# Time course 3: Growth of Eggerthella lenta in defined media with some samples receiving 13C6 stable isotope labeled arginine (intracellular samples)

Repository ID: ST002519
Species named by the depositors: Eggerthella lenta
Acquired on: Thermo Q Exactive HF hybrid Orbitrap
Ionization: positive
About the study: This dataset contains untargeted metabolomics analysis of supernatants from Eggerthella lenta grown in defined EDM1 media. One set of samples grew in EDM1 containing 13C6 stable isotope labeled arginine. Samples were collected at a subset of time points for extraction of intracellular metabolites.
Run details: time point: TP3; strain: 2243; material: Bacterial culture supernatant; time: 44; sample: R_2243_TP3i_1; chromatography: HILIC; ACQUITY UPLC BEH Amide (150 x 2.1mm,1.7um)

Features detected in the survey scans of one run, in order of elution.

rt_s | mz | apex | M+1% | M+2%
131 | 96.9610 | 1.5e5 | - | -
131 | 143.0898 | 7.1e4 | - | -
131 | 182.9695 | 6.8e4 | - | -
131 | 140.9667 | 5.8e4 | - | -
131 | 136.0759 | 5.7e4 | - | -
131 | 156.1385 | 4.7e4 | - | -
131 | 131.0816 | 4.3e4 | - | -
131 | 208.1811 | 3.5e5 | - | -
131 | 286.2127 | 2.3e5 | 20 | -
131 | 141.9529 | 2.1e5 | - | -
131 | 128.1184 | 1.8e5 | - | -
131 | 197.1683 | 9.4e4 | - | -
131 | 214.1268 | 7.9e4 | - | -
131 | 341.2439 | 6.4e4 | - | -
131 | 608.3857 | 6.0e4 | - | -
131 | 214.0488 | 5.9e4 | - | -
131 | 176.1438 | 4.7e4 | - | -
132 | 218.1218 | 1.5e5 | - | -
132 | 196.1549 | 9.9e4 | - | -
132 | 374.3633 | 5.2e4 | - | -
132 | 313.1438 | 5.0e4 | - | -
132 | 366.7983 | 4.6e4 | - | -
132 | 431.8242 | 5.7e4 | - | -
133 | 124.0759 | 1.2e5 | - | -
133 | 152.1072 | 7.3e4 | - | -
133 | 331.9167 | 5.3e4 | - | -
133 | 214.1227 | 5.8e4 | - | -
134 | 99.0133 | 5.2e4 | - | -
134 | 209.9459 | 5.0e4 | - | -
135 | 144.9771 | 9.1e4 | - | -
135 | 400.8224 | 4.9e4 | - | -
135 | 109.1013 | 4.3e4 | - | -
135 | 196.1615 | 2.4e5 | - | -
135 | 316.3212 | 2.0e5 | - | -
135 | 244.8670 | 6.2e4 | - | -
135 | 306.9019 | 5.6e4 | - | -
135 | 77.9989 | 5.1e4 | - | -
136 | 141.9653 | 2.1e5 | - | -
136 | 144.9889 | 1.2e5 | - | -
136 | 214.1189 | 8.6e4 | - | -
136 | 345.0366 | 5.5e4 | - | -
136 | 449.8144 | 4.8e4 | - | -
136 | 166.1231 | 4.7e4 | - | -
136 | 198.1769 | 2.6e5 | - | -
137 | 197.1682 | 9.6e4 | - | -
137 | 200.0745 | 5.0e4 | - | -
137 | 140.9668 | 6.3e4 | - | -
137 | 154.1228 | 5.3e4 | - | -
138 | 102.0551 | 1.1e5 | - | -
138 | 196.1560 | 1.0e5 | - | -
138 | 159.1494 | 6.9e4 | - | -
138 | 214.1327 | 6.2e4 | - | -
138 | 435.8201 | 5.7e4 | - | -
139 | 299.3061 | 2.7e5 | - | -
139 | 196.1805 | 2.3e5 | - | -
139 | 538.7234 | 9.0e4 | - | -
139 | 196.2198 | 7.4e4 | - | -
139 | 252.0454 | 5.7e4 | - | -
139 | 110.0966 | 4.9e4 | - | -
139 | 153.1388 | 4.8e4 | - | -
139 | 309.8954 | 4.5e4 | - | -
139 | 146.0272 | 4.4e4 | - | -
139 | 159.0268 | 4.4e4 | - | -
139 | 176.1439 | 4.3e4 | - | -
139 | 430.3895 | 1.6e5 | - | -
139 | 209.1839 | 6.6e4 | - | -
139 | 231.1029 | 5.8e4 | - | -
139 | 213.9759 | 5.1e4 | - | -
139 | 232.1138 | 5.1e4 | - | -
139 | 187.0169 | 4.5e4 | - | -
140 | 233.1221 | 5.8e4 | - | -
140 | 458.8149 | 8.1e4 | - | -
140 | 214.0550 | 7.8e4 | - | -
140 | 93.0739 | 5.8e4 | - | -
140 | 105.0700 | 5.7e4 | - | -
140 | 330.8948 | 4.7e4 | - | -
140 | 251.0081 | 4.3e4 | - | -
141 | 288.2901 | 7.6e5 | 18 | -
141 | 353.9111 | 3.8e5 | - | -
141 | 313.3216 | 3.0e5 | 25 | -
141 | 214.1121 | 2.3e5 | - | -
141 | 190.0897 | 2.3e5 | - | -
141 | 312.8844 | 2.2e5 | - | -
141 | 113.0347 | 1.7e5 | - | -
141 | 74.0945 | 1.2e5 | - | -
141 | 213.2071 | 8.6e4 | - | -
141 | 196.2060 | 7.6e4 | - | -
141 | 196.1879 | 6.7e4 | - | -
141 | 144.9771 | 6.5e4 | - | -
141 | 228.1602 | 5.9e4 | - | -
141 | 300.3095 | 5.9e4 | - | -
141 | 141.9710 | 5.7e4 | - | -
141 | 217.1912 | 5.0e4 | - | -
141 | 117.9597 | 4.7e4 | - | -
141 | 99.0918 | 4.7e4 | - | -
141 | 351.9157 | 4.6e4 | - | -
141 | 221.9938 | 4.4e4 | - | -
141 | 182.1906 | 1.6e5 | - | -
141 | 358.3680 | 1.0e5 | - | -
141 | 99.9692 | 6.9e4 | - | -
141 | 378.9063 | 6.9e4 | - | -
141 | 141.9900 | 6.9e4 | - | -
141 | 90.5071 | 4.5e4 | - | -
142 | 214.0603 | 8.9e4 | - | -
142 | 214.1225 | 8.6e4 | - | -
142 | 74.1086 | 6.9e4 | - | -
142 | 212.1186 | 6.5e4 | - | -
142 | 196.1442 | 5.0e4 | - | -
142 | 223.0544 | 4.5e4 | - | -
143 | 182.9387 | 5.4e4 | - | -
143 | 219.0483 | 5.3e4 | - | -
143 | 182.9695 | 4.4e4 | - | -
144 | 316.2122 | 2.5e5 | 19 | -
144 | 115.9643 | 1.2e5 | - | -
144 | 402.3582 | 3.9e5 | 26 | -
144 | 214.1090 | 3.3e5 | - | -
144 | 198.1768 | 2.1e5 | - | -
144 | 214.9718 | 1.4e5 | - | -
144 | 213.2132 | 1.4e5 | - | -
144 | 214.9777 | 6.9e4 | - | -
146 | 99.9481 | 4.4e4 | - | -
146 | 138.0916 | 4.3e5 | 10 | -
146 | 198.1960 | 7.6e4 | - | -
146 | 214.1261 | 6.2e4 | - | -
146 | 217.0979 | 6.0e4 | - | -
146 | 159.0267 | 5.3e4 | - | -
146 | 99.9692 | 5.3e4 | - | -
146 | 214.0484 | 5.0e4 | - | -
146 | 97.9729 | 4.7e4 | - | -
147 | 155.1545 | 2.3e5 | - | -
147 | 99.0138 | 9.2e4 | - | -
147 | 74.0847 | 6.7e4 | - | -
147 | 438.3794 | 5.4e4 | - | -
147 | 181.1701 | 4.8e4 | - | -
147 | 140.9668 | 6.7e4 | - | -
147 | 330.3369 | 6.6e4 | - | -
147 | 196.1178 | 5.9e4 | - | -
147 | 183.0010 | 5.3e4 | - | -
148 | 204.1053 | 2.8e5 | - | -
148 | 214.0301 | 2.2e5 | - | -
148 | 270.3161 | 2.1e5 | - | -
148 | 144.9887 | 1.0e5 | - | -
148 | 379.2492 | 7.3e4 | - | -
148 | 272.2950 | 5.2e5 | 19 | -
148 | 198.1768 | 2.2e5 | - | -
148 | 136.1124 | 4.5e4 | - | -
149 | 194.1182 | 5.0e4 | - | -
149 | 198.1962 | 7.9e4 | - | -
150 | 285.2903 | 1.9e5 | - | -
150 | 184.2062 | 7.9e4 | - | -
150 | 212.2015 | 4.6e4 | - | -
151 | 316.3213 | 2.4e5 | 22 | -
151 | 214.0570 | 7.2e4 | - | -
151 | 399.2467 | 5.0e4 | - | -
151 | 272.9029 | 4.6e4 | - | -
151 | 271.2747 | 3.8e5 | - | -
151 | 213.2073 | 1.1e5 | - | -
151 | 99.9693 | 6.5e4 | - | -
151 | 276.8973 | 5.2e4 | - | -
151 | 317.2158 | 4.7e4 | - | -
151 | 194.1595 | 4.3e4 | - | -
152 | 298.0972 | 1.2e5 | - | -
152 | 196.1521 | 7.3e4 | - | -
152 | 99.0138 | 6.8e4 | - | -
152 | 196.1836 | 9.4e4 | - | -
152 | 221.9940 | 5.4e4 | - | -
152 | 159.1494 | 4.7e4 | - | -
153 | 302.2695 | 4.4e4 | - | -
154 | 182.9758 | 1.8e5 | - | -
154 | 164.0741 | 1.0e5 | - | -
154 | 197.1683 | 9.3e4 | - | -
154 | 246.2429 | 8.4e4 | - | -
154 | 74.1086 | 7.6e4 | - | -
154 | 89.0792 | 6.0e4 | - | -
154 | 198.1600 | 5.4e4 | - | -
154 | 228.2685 | 5.4e4 | - | -
154 | 407.8239 | 4.7e4 | - | -
154 | 196.1615 | 2.2e5 | - | -
154 | 197.1682 | 9.3e4 | - | -
154 | 272.2782 | 7.4e4 | - | -
154 | 196.1178 | 6.1e4 | - | -
154 | 401.2621 | 5.5e4 | - | -
154 | 140.9668 | 5.3e4 | - | -
154 | 182.9695 | 4.8e4 | - | -
154 | 201.9764 | 4.7e4 | - | -
154 | 117.1105 | 4.5e4 | - | -
154 | 355.8771 | 4.5e4 | - | -
155 | 219.0483 | 5.6e4 | - | -
155 | 248.8629 | 4.6e4 | - | -
155 | 421.2600 | 4.3e4 | - | -
155 | 214.1226 | 7.6e4 | - | -
155 | 182.9416 | 5.1e4 | - | -
155 | 154.0864 | 4.7e4 | - | -
156 | 75.1002 | 7.8e5 | - | -
156 | 273.2983 | 1.1e5 | - | -
156 | 214.0460 | 6.0e4 | - | -
156 | 167.1182 | 5.8e4 | - | -
156 | 176.1439 | 4.6e4 | - | -
156 | 161.9736 | 4.3e4 | - | -
156 | 214.0603 | 1.0e5 | - | -
156 | 214.1304 | 4.7e4 | - | -
157 | 198.1976 | 7.7e4 | - | -
157 | 394.3529 | 4.6e4 | - | -
157 | 61.0399 | 3.8e5 | - | -
157 | 198.1770 | 2.9e5 | - | -
157 | 141.9536 | 2.1e5 | - | -
157 | 385.3793 | 1.2e5 | - | -
157 | 212.1186 | 1.0e5 | - | -
157 | 148.1122 | 9.5e4 | - | -
157 | 196.1543 | 9.2e4 | - | -
157 | 141.9280 | 8.2e4 | - | -
157 | 106.0499 | 7.0e4 | - | -
157 | 208.1699 | 6.3e4 | - | -
157 | 143.1181 | 5.3e4 | - | -
157 | 170.1543 | 4.6e4 | - | -
158 | 214.0326 | 2.9e5 | - | -
158 | 126.0916 | 1.2e5 | - | -
158 | 74.0852 | 7.1e4 | - | -
158 | 196.1197 | 6.9e4 | - | -
158 | 182.9400 | 6.1e4 | - | -
158 | 435.8197 | 5.4e4 | - | -
159 | 93.0465 | 8.0e4 | - | -
159 | 217.0978 | 4.6e4 | - | -
159 | 348.3111 | 1.1e5 | - | -
159 | 404.8165 | 5.0e4 | - | -
160 | 117.1105 | 4.7e4 | - | -
160 | 371.3160 | 4.6e4 | - | -
160 | 231.1302 | 5.9e4 | - | -
161 | 197.1686 | 9.3e4 | - | -
161 | 144.9888 | 9.1e4 | - | -
161 | 327.3374 | 9.1e4 | - | -
161 | 195.1233 | 8.7e4 | - | -
161 | 99.0138 | 8.0e4 | - | -
161 | 308.0955 | 4.9e4 | - | -
161 | 125.0905 | 4.9e4 | - | -
162 | 160.9647 | 7.7e5 | - | -
162 | 214.0674 | 2.1e5 | - | -
162 | 152.1072 | 8.2e4 | - | -
162 | 116.9747 | 7.5e4 | - | -
162 | 292.9045 | 5.6e4 | - | -
162 | 333.9310 | 4.8e4 | - | -
162 | 199.9962 | 4.6e4 | - | -
162 | 214.1450 | 2.7e5 | - | -
162 | 178.9750 | 1.0e5 | - | -
162 | 416.3373 | 4.7e4 | - | -
163 | 214.1479 | 3.0e5 | - | -
163 | 182.9776 | 1.7e5 | - | -
163 | 141.9673 | 1.4e5 | - | -
163 | 200.2371 | 1.3e5 | - | -
163 | 438.8349 | 1.2e5 | - | -
163 | 214.0638 | 1.2e5 | - | -
163 | 158.0242 | 9.8e4 | - | -
163 | 217.0979 | 6.8e4 | - | -
163 | 313.1437 | 5.5e4 | - | -
163 | 177.9801 | 5.3e4 | - | -
163 | 538.7598 | 5.1e4 | - | -
163 | 99.0137 | 4.9e4 | - | -
164 | 214.9719 | 1.6e5 | - | -
164 | 184.9894 | 8.9e4 | - | -
164 | 140.9667 | 4.8e4 | - | -
164 | 97.9651 | 4.6e4 | - | -
165 | 357.3480 | 4.0e5 | 21 | -
165 | 74.0941 | 1.2e5 | - | -
165 | 144.9755 | 7.0e4 | - | -
165 | 231.1029 | 5.8e4 | - | -
165 | 209.1839 | 4.7e4 | - | -
165 | 158.0195 | 4.4e4 | - | -
165 | 272.1859 | 4.7e4 | - | -
166 | 182.1906 | 1.8e5 | - | -
166 | 144.9887 | 7.7e4 | - | -
166 | 214.0569 | 6.2e4 | - | -
167 | 103.0867 | 1.5e5 | - | -
167 | 318.2641 | 7.0e4 | - | -
167 | 164.0742 | 4.5e4 | - | -
167 | 394.3528 | 4.3e4 | - | -
167 | 77.0390 | 6.0e5 | - | -
167 | 176.0742 | 3.4e5 | 9 | -
167 | 96.9610 | 1.2e5 | - | -
167 | 197.1681 | 1.1e5 | - | -
167 | 196.2218 | 6.2e4 | - | -
167 | 99.9690 | 5.8e4 | - | -
167 | 74.1086 | 5.6e4 | - | -
167 | 77.9989 | 5.2e4 | - | -
167 | 336.3117 | 4.7e4 | - | -
168 | 214.1193 | 1.0e5 | - | -
168 | 196.1559 | 9.4e4 | - | -
169 | 183.0017 | 5.4e4 | - | -
169 | 99.0137 | 5.3e4 | - | -
170 | 196.1593 | 2.3e5 | - | -
170 | 182.9757 | 1.9e5 | - | -
170 | 146.1178 | 1.5e5 | - | -
170 | 144.9754 | 8.2e4 | - | -
171 | 214.9723 | 1.4e5 | - | -
171 | 213.2127 | 1.3e5 | - | -
171 | 405.8244 | 7.3e4 | - | -
171 | 209.9460 | 5.7e4 | - | -
171 | 106.0501 | 5.5e4 | - | -
171 | 228.0083 | 5.1e4 | - | -
172 | 197.1683 | 1.2e5 | - | -
172 | 196.1836 | 8.9e4 | - | -
172 | 182.9977 | 6.8e4 | - | -
172 | 230.2478 | 6.7e4 | - | -
172 | 176.1285 | 5.2e4 | - | -
172 | 223.0543 | 5.1e4 | - | -
172 | 89.1074 | 4.9e4 | - | -
173 | 136.1123 | 1.2e5 | - | -
173 | 214.0603 | 8.5e4 | - | -
173 | 140.9667 | 5.2e4 | - | -
173 | 141.9704 | 5.2e4 | - | -
174 | 214.1157 | 1.4e5 | - | -
174 | 196.1212 | 6.8e4 | - | -
175 | 214.0289 | 1.7e5 | - | -
175 | 218.2120 | 1.3e5 | - | -
175 | 196.1529 | 6.9e4 | - | -
175 | 196.1892 | 4.8e4 | - | -
175 | 214.1446 | 2.2e5 | - | -
175 | 96.9610 | 1.2e5 | - | -
175 | 144.9755 | 6.7e4 | - | -
177 | 184.9894 | 9.6e4 | - | -
177 | 214.1273 | 5.9e4 | - | -
177 | 246.2429 | 5.3e4 | - | -
177 | 227.2197 | 4.3e4 | - | -
177 | 198.1769 | 2.7e5 | - | -
177 | 158.0242 | 9.7e4 | - | -
177 | 213.2074 | 8.4e4 | - | -
177 | 214.9773 | 8.3e4 | - | -
177 | 99.9693 | 6.4e4 | - | -
177 | 180.1382 | 5.4e4 | - | -
177 | 147.9776 | 4.9e4 | - | -
177 | 229.1999 | 4.8e4 | - | -
178 | 140.9667 | 6.1e4 | - | -
178 | 217.0980 | 5.9e4 | - | -
178 | 241.2282 | 4.3e4 | - | -
178 | 111.0204 | 1.9e5 | - | -
178 | 166.0978 | 1.4e5 | - | -
178 | 96.9610 | 1.1e5 | - | -
178 | 196.1209 | 8.1e4 | - | -
178 | 99.0138 | 7.4e4 | - | -
178 | 214.1193 | 6.4e4 | - | -
178 | 214.0554 | 6.1e4 | - | -
178 | 182.9403 | 5.8e4 | - | -
178 | 146.0966 | 5.0e4 | - | -
178 | 154.1228 | 4.7e4 | - | -
178 | 201.9764 | 4.4e4 | - | -
178 | 110.5219 | 4.4e4 | - | -
179 | 80.0496 | 4.5e4 | - | -
179 | 214.1472 | 2.9e5 | - | -
179 | 111.9685 | 1.7e5 | - | -
179 | 180.1500 | 8.1e4 | - | -
179 | 156.1386 | 5.7e4 | - | -
179 | 237.2323 | 5.5e4 | - | -
179 | 196.1881 | 4.3e4 | - | -
180 | 214.1122 | 2.0e5 | - | -
180 | 215.1054 | 9.3e4 | - | -
180 | 231.1302 | 6.0e4 | - | -
180 | 214.2095 | 5.5e4 | - | -
180 | 233.1221 | 4.9e4 | - | -
180 | 99.0554 | 4.3e4 | - | -
181 | 214.0348 | 2.4e5 | - | -
181 | 144.9756 | 7.2e4 | - | -
181 | 182.9723 | 6.2e4 | - | -
181 | 209.1839 | 4.7e4 | - | -
181 | 196.1443 | 4.5e4 | - | -
182 | 146.1178 | 9.0e4 | - | -
182 | 155.1546 | 4.4e4 | - | -
182 | 320.8842 | 5.7e4 | - | -
182 | 140.9667 | 5.5e4 | - | -
182 | 146.0272 | 4.6e4 | - | -
182 | 437.7968 | 4.2e4 | - | -
183 | 214.0448 | 4.9e4 | - | -
184 | 214.0299 | 2.7e5 | - | -
184 | 214.0603 | 9.4e4 | - | -
184 | 214.1227 | 7.9e4 | - | -
184 | 138.0809 | 7.0e4 | - | -
184 | 214.1535 | 6.9e4 | - | -
184 | 118.0677 | 6.5e4 | - | -
184 | 196.2189 | 5.9e4 | - | -
184 | 182.9698 | 5.3e4 | - | -
185 | 198.1770 | 2.8e5 | - | -
185 | 138.0852 | 2.0e5 | - | -
185 | 300.1993 | 1.6e5 | 34 | -
185 | 96.9611 | 1.2e5 | - | -
185 | 214.0543 | 8.0e4 | - | -
185 | 138.0830 | 7.2e4 | - | -
185 | 138.0611 | 6.8e4 | - | -
185 | 196.1176 | 6.2e4 | - | -
185 | 599.3906 | 5.9e4 | - | -
185 | 217.0980 | 5.5e4 | - | -
185 | 400.8223 | 5.2e4 | - | -
185 | 138.0856 | 1.9e5 | - | -
186 | 198.1962 | 9.1e4 | - | -
186 | 144.9890 | 8.7e4 | - | -
187 | 214.0639 | 1.0e5 | - | -
187 | 99.0137 | 4.6e4 | - | -
187 | 434.8218 | 4.5e4 | - | -
188 | 214.0332 | 3.1e5 | - | -
189 | 77.0390 | 6.2e5 | - | -
189 | 141.9536 | 1.5e5 | - | -
189 | 118.1228 | 8.4e4 | - | -
189 | 272.1859 | 6.8e4 | - | -
